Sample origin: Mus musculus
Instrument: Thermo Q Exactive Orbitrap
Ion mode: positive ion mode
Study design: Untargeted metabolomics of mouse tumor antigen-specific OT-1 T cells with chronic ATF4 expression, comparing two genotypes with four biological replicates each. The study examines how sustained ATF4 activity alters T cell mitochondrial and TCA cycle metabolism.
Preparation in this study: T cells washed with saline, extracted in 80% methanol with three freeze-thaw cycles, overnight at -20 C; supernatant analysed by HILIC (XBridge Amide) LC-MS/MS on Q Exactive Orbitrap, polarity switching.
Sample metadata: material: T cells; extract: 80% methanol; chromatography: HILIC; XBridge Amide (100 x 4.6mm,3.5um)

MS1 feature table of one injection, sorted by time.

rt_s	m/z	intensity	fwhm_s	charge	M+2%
225	760.5827	4.6e7	8	1	14
225	732.5528	3.3e7	8	1	-
225	746.6045	5.5e6	8	1	12
225	730.5376	3.3e6	8	1	-
225	746.5681	2.7e6	10	1	19
225	718.5732	2.2e6	8	1	-
225	314.3415	2.2e6	8	1	-
225	724.5266	2.2e6	8	1	19
225	84.5085	1.9e6	7	-	-
225	81.3939	1.4e6	8	-	-
225	752.5567	1.4e6	8	1	30
225	766.5361	1.1e6	8	1	-
225	774.5975	1.0e6	8	1	11
225	84.6200	9.1e5	8	-	-
225	81.3925	7.0e5	8	-	-
225	81.5054	6.3e5	7	-	-
225	792.5515	5.9e5	10	1	-
225	764.5211	5.2e5	7	1	-
227	734.5674	1.7e7	8	1	10
227	706.5369	1.5e7	8	1	11
227	788.6132	6.7e6	12	1	14
227	704.5215	4.7e6	8	1	-
227	768.5517	2.2e6	7	1	21
227	720.5880	1.8e6	8	1	12
227	720.5519	1.5e6	7	1	8
227	740.5218	1.2e6	7	1	-
227	692.5572	1.1e6	8	1	-
227	84.5069	7.5e5	8	-	-
227	416.2276	7.3e5	8	-	-
227	78.5033	6.1e5	7	-	-
227	81.6178	5.9e5	7	-	-
227	742.5365	5.5e5	7	1	-
227	794.5659	5.4e5	10	1	-
228	678.5053	3.3e6	8	1	9
228	718.5367	1.6e6	10	1	-
228	744.5525	1.2e6	8	1	-
228	702.5415	9.9e5	7	-	-
228	286.3103	7.0e5	5	-	-
228	716.5218	6.4e5	7	-	-
228	453.3686	6.4e5	5	-	-
